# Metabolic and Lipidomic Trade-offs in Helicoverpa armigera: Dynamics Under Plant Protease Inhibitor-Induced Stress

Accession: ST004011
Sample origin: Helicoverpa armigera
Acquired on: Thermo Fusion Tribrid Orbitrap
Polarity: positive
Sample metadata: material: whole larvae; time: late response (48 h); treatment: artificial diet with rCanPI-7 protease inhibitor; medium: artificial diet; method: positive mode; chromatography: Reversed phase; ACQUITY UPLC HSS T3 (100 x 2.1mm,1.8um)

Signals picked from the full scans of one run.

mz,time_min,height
353.196,3.09,5.2e4
378.335,3.09,4.9e4
864.555,3.09,4.8e4
465.144,3.09,4.5e4
412.343,3.09,4.4e4
655.301,3.09,4.2e4
846.551,3.12,5.6e5
429.270,3.12,2.6e5
523.246,3.12,1.8e5
351.251,3.12,1.4e5
423.262,3.12,1.3e5
642.495,3.12,8.4e4
497.258,3.12,7.1e4
288.922,3.12,5.3e4
776.574,3.12,4.4e4
867.521,3.12,4.1e4
507.272,3.15,3.5e5
399.272,3.15,1.7e5
850.522,3.15,9.8e4
791.589,3.15,8.7e4
530.349,3.15,7.5e4
658.511,3.15,5.5e4
386.363,3.15,4.5e4
612.326,3.21,1.1e6
928.638,3.21,7.8e5
342.373,3.21,4.5e5
844.535,3.21,3.2e5
950.620,3.21,2.8e5
840.574,3.21,2.7e5
1021.624,3.21,1.9e5
680.314,3.21,1.7e5
405.219,3.21,1.6e5
373.193,3.21,1.2e5
1043.607,3.21,9.1e4
1039.672,3.24,9.5e5
1041.689,3.24,8.4e5
792.005,3.24,5.8e5
1133.675,3.24,5.1e5
999.644,3.24,5.0e5
828.540,3.24,3.9e5
1052.679,3.24,3.2e5
839.007,3.24,3.1e5
1063.675,3.24,3.0e5
667.515,3.24,2.7e5
606.310,3.24,2.7e5
792.506,3.24,2.6e5
1095.167,3.24,2.4e5
1099.682,3.24,2.1e5
802.004,3.24,1.8e5
804.506,3.24,1.3e5
1042.649,3.24,1.1e5
614.485,3.24,1.0e5
320.288,3.24,7.2e4
1066.189,3.27,9.4e5
1054.691,3.27,7.3e5
1081.662,3.27,3.8e5
1055.655,3.27,3.4e5
541.328,3.27,2.8e5
1031.655,3.27,1.9e5
1053.149,3.27,1.5e5
326.342,3.27,5.6e4
830.556,3.30,5.5e5
877.702,3.30,4.3e5
862.545,3.30,3.0e5
496.362,3.30,2.3e5
556.443,3.30,2.2e5
499.351,3.30,2.2e5
1042.156,3.30,1.8e5
957.595,3.30,1.3e5
677.463,3.30,1.0e5
1089.648,3.30,1.0e5
280.655,3.30,1.0e5
260.925,3.30,7.8e4
1044.664,3.33,7.6e5
523.382,3.33,6.8e5
525.915,3.33,5.7e5
518.834,3.33,5.4e5
522.314,3.33,5.3e5
522.406,3.33,4.3e5
312.326,3.33,3.9e5
462.299,3.33,3.6e5
328.321,3.33,3.6e5
344.316,3.33,3.1e5
997.625,3.33,2.2e5
353.353,3.33,2.1e5
1035.132,3.33,2.1e5
512.416,3.33,2.0e5
526.928,3.33,1.6e5
705.422,3.33,1.6e5
1170.812,3.33,1.5e5
780.981,3.33,1.5e5
1033.672,3.33,1.5e5
933.595,3.33,1.1e5
385.299,3.33,9.0e4
436.282,3.33,8.7e4
1024.142,3.36,3.3e5
783.989,3.36,1.7e5
1039.611,3.36,1.0e5
293.248,3.39,6.2e5
202.078,3.39,2.8e5
544.839,3.39,1.9e5
547.347,3.39,1.8e5
1003.118,3.39,1.6e5
520.306,3.39,1.4e5
522.230,3.39,1.2e5
1168.799,3.39,1.1e5
1045.623,3.42,6.5e5
1056.157,3.42,4.6e5
1034.630,3.42,2.0e5
1046.123,3.42,1.5e5
1013.606,3.42,5.7e4
981.593,3.45,2.5e5
794.980,3.45,1.6e5
344.353,3.48,1.4e5
870.620,3.48,1.2e5
444.369,3.51,3.4e5
346.332,3.51,1.9e5
468.390,3.51,1.8e5
844.605,3.51,1.2e5
358.332,3.51,1.2e5
1000.138,3.51,1.1e5
614.331,3.51,9.8e4
450.282,3.51,9.6e4
852.537,3.51,9.2e4
388.343,3.51,7.6e4
259.206,3.51,6.9e4
502.282,3.51,6.6e4
325.238,3.51,5.5e4
331.225,3.54,7.8e5
954.653,3.54,6.7e5
890.624,3.54,2.2e5
347.199,3.54,1.9e5
977.639,3.54,1.5e5
843.619,3.54,1.3e5
424.363,3.54,1.2e5
868.531,3.54,1.0e5
850.522,3.54,1.0e5
1003.575,3.54,9.1e4
1031.705,3.54,8.0e4
827.528,3.54,7.7e4
566.395,3.54,7.2e4
913.609,3.54,6.6e4
1025.557,3.54,5.7e4
449.278,3.57,1.9e5
394.296,3.57,9.2e4
522.307,3.57,9.0e4
742.285,3.57,6.0e4
456.290,3.57,5.7e4
1123.643,3.57,4.5e4
681.317,3.57,4.1e4
291.232,3.60,1.1e5
523.274,3.60,5.4e4
467.280,3.63,3.5e5
1047.154,3.63,3.5e5
516.333,3.63,2.7e5
964.593,3.63,2.3e5
354.301,3.63,2.0e5
485.311,3.63,1.7e5
917.587,3.63,1.4e5
815.508,3.63,1.4e5
544.362,3.63,1.2e5
1002.606,3.63,1.2e5
642.495,3.63,1.0e5
829.475,3.63,8.5e4
786.479,3.63,8.1e4
353.280,3.63,8.0e4
515.321,3.63,8.0e4
932.671,3.63,7.8e4
628.299,3.63,6.9e4
343.377,3.63,6.2e4
1081.148,3.63,5.4e4
337.201,3.66,9.6e5
351.180,3.66,4.8e5
986.600,3.66,3.3e5
1007.530,3.66,2.9e5
992.559,3.66,2.8e5
1044.595,3.66,1.8e5
525.253,3.66,1.5e5
980.623,3.66,1.3e5
1069.721,3.66,1.2e5
311.249,3.66,1.1e5
435.310,3.66,8.0e4
333.170,3.66,7.8e4
1091.703,3.66,7.4e4
1096.609,3.66,7.3e4
895.606,3.66,6.5e4
586.328,3.66,6.5e4
1026.130,3.66,6.3e4
518.266,3.66,6.2e4
564.332,3.66,6.2e4
910.642,3.66,6.1e4
368.352,3.66,5.4e4
335.185,3.66,5.3e4
355.340,3.66,4.8e4
524.272,3.69,4.2e5
455.286,3.69,1.9e5
602.297,3.69,1.2e5
1032.657,3.69,8.9e4
456.406,3.69,8.4e4
485.307,3.69,7.0e4
1011.129,3.69,6.3e4
1113.610,3.69,5.1e4
722.219,3.69,4.4e4
570.354,3.75,5.6e5
680.313,3.75,1.8e5
330.300,3.75,1.7e5
826.524,3.75,1.5e5
517.337,3.75,1.2e5
1054.637,3.75,1.1e5
372.347,3.75,1.1e5
485.271,3.75,1.0e5
506.326,3.75,9.7e4
866.516,3.75,8.1e4
401.382,3.75,8.0e4
748.301,3.75,7.6e4
986.574,3.75,7.2e4
1029.123,3.75,7.1e4
543.343,3.75,6.6e4
311.295,3.75,6.6e4
319.191,3.75,4.8e4
534.344,3.75,4.5e4
529.327,3.78,8.6e5
640.396,3.78,2.9e5
525.243,3.78,2.1e5
354.337,3.78,2.0e5
523.349,3.78,1.5e5
506.421,3.78,5.2e4
324.290,3.81,8.5e5
842.590,3.81,3.9e5
592.261,3.81,1.4e5
690.459,3.81,1.4e5
573.391,3.81,1.2e5
695.414,3.81,9.2e4
1016.621,3.81,9.1e4
539.372,3.81,8.3e4
864.572,3.81,6.5e4
532.338,3.84,5.2e5
346.272,3.84,1.2e5
363.311,3.84,9.3e4
660.248,3.84,6.9e4
468.309,3.84,6.2e4
548.311,3.84,6.2e4
343.222,3.84,5.9e4
600.326,3.84,5.5e4
830.590,3.84,5.4e4
638.463,3.84,5.2e4
498.453,3.84,4.1e4
285.243,3.84,4.1e4
452.374,3.87,6.3e4
380.337,3.90,5.2e4
480.337,3.96,1.9e5
674.440,3.96,1.1e5
432.405,3.96,6.0e4
878.576,3.96,5.1e4
531.335,3.99,9.8e4
336.311,3.99,8.0e4
501.343,3.99,6.0e4
524.249,4.02,9.7e5
536.380,4.02,1.7e5
368.389,4.02,7.0e4
526.410,4.05,4.8e5
991.555,4.05,3.7e5
414.358,4.05,3.3e5
541.335,4.05,2.6e5
554.405,4.05,1.1e5
357.300,4.05,9.1e4
485.311,4.05,4.7e4
519.353,4.05,4.3e4
376.319,4.08,1.5e5
336.326,4.08,1.4e5
685.429,4.08,4.3e4
559.361,4.11,4.7e4
570.458,4.17,2.6e5
554.426,4.20,4.2e4
578.479,4.23,6.0e4
314.269,4.23,4.5e4
461.287,4.26,5.2e4
505.256,4.26,4.5e4
526.431,4.29,3.4e5
532.355,4.29,3.2e5
536.371,4.29,2.7e5
374.303,4.29,1.8e5
510.283,4.29,9.5e4
864.561,4.29,6.1e4
446.420,4.29,4.7e4
649.466,4.29,4.6e4
352.321,4.32,4.6e5
494.325,4.32,6.0e4
482.405,4.35,3.4e5
424.376,4.35,1.9e5
439.237,4.35,1.8e5
731.544,4.35,7.9e4
464.314,4.35,7.9e4
793.515,4.35,5.0e4
575.212,4.35,4.7e4
380.350,4.38,9.2e5
355.285,4.38,3.6e5
393.240,4.38,2.8e5
263.237,4.38,2.4e5
337.274,4.38,2.3e5
507.225,4.38,1.5e5
417.261,4.38,1.2e5
732.547,4.38,7.3e4
303.268,4.38,6.9e4
295.263,4.38,6.1e4
359.357,4.38,4.9e4
412.306,4.38,4.5e4
338.305,4.38,4.1e4
358.381,4.41,1.9e5
533.359,4.41,1.0e5
321.279,4.41,7.1e4
666.435,4.41,5.6e4
466.374,4.41,5.0e4
367.368,4.41,4.6e4
408.293,4.44,3.3e5
692.450,4.44,1.0e5
401.341,4.44,9.1e4
383.331,4.44,8.3e4
495.345,4.44,4.6e4
438.379,4.47,3.3e5
328.285,4.47,2.2e5
344.316,4.47,1.5e5
498.416,4.47,1.4e5
483.345,4.47,1.0e5
366.298,4.47,8.3e4
864.633,4.47,5.8e4
594.364,4.47,5.8e4
623.349,4.50,8.2e4
414.394,4.50,5.2e4
358.348,4.50,5.1e4
298.274,4.50,4.4e4
861.550,4.53,1.7e5
358.384,4.53,1.1e5
394.353,4.56,1.4e5
377.326,4.56,8.3e4
746.485,4.59,2.5e5
751.440,4.59,2.4e5
767.414,4.59,6.5e4
372.311,4.62,8.6e4
333.240,4.65,8.2e5
481.365,4.65,1.9e5
349.214,4.65,1.3e5
423.362,4.65,1.0e5
530.332,4.65,8.5e4
445.254,4.65,7.1e4
986.600,4.65,5.6e4
243.211,4.65,4.3e4
293.247,4.68,1.1e6
830.555,4.68,9.2e5
846.550,4.68,5.9e5
509.279,4.68,4.5e5
356.316,4.68,2.0e5
261.221,4.68,1.9e5
852.537,4.68,1.8e5
427.303,4.68,1.6e5
991.555,4.68,1.6e5
836.543,4.68,1.3e5
328.357,4.68,1.2e5
868.532,4.68,1.1e5
425.299,4.68,8.0e4
688.521,4.68,6.5e4
350.327,4.68,4.9e4
312.362,4.68,4.1e4
575.260,4.71,5.7e4
1082.611,4.71,4.1e4
314.342,4.74,9.3e5
300.290,4.74,4.1e5
677.403,4.74,8.1e4
796.550,4.74,4.3e4
322.272,4.74,4.2e4
655.421,4.77,8.5e4
355.368,4.77,8.1e4
594.364,4.77,7.8e4
370.404,4.77,6.2e4
821.519,4.80,1.3e5
524.348,4.80,6.0e4
353.209,4.83,8.9e5
332.280,4.83,6.9e5
301.237,4.83,6.1e5
241.180,4.83,4.5e5
651.481,4.83,2.8e5
359.290,4.83,1.6e5
346.295,4.83,1.4e5
315.264,4.83,1.2e5
445.288,4.83,5.2e4
337.223,4.83,5.2e4
315.267,4.83,4.4e4
1163.702,4.86,1.1e5
287.222,4.86,9.5e4
703.541,4.86,6.1e4
337.248,4.86,5.7e4
430.389,4.86,5.2e4
750.316,4.86,4.1e4
335.342,4.86,4.1e4
973.534,4.89,3.8e5
682.363,4.92,9.0e5
681.343,4.92,3.6e5
968.579,4.92,2.1e5
404.327,4.92,9.1e4
668.348,4.92,9.0e4
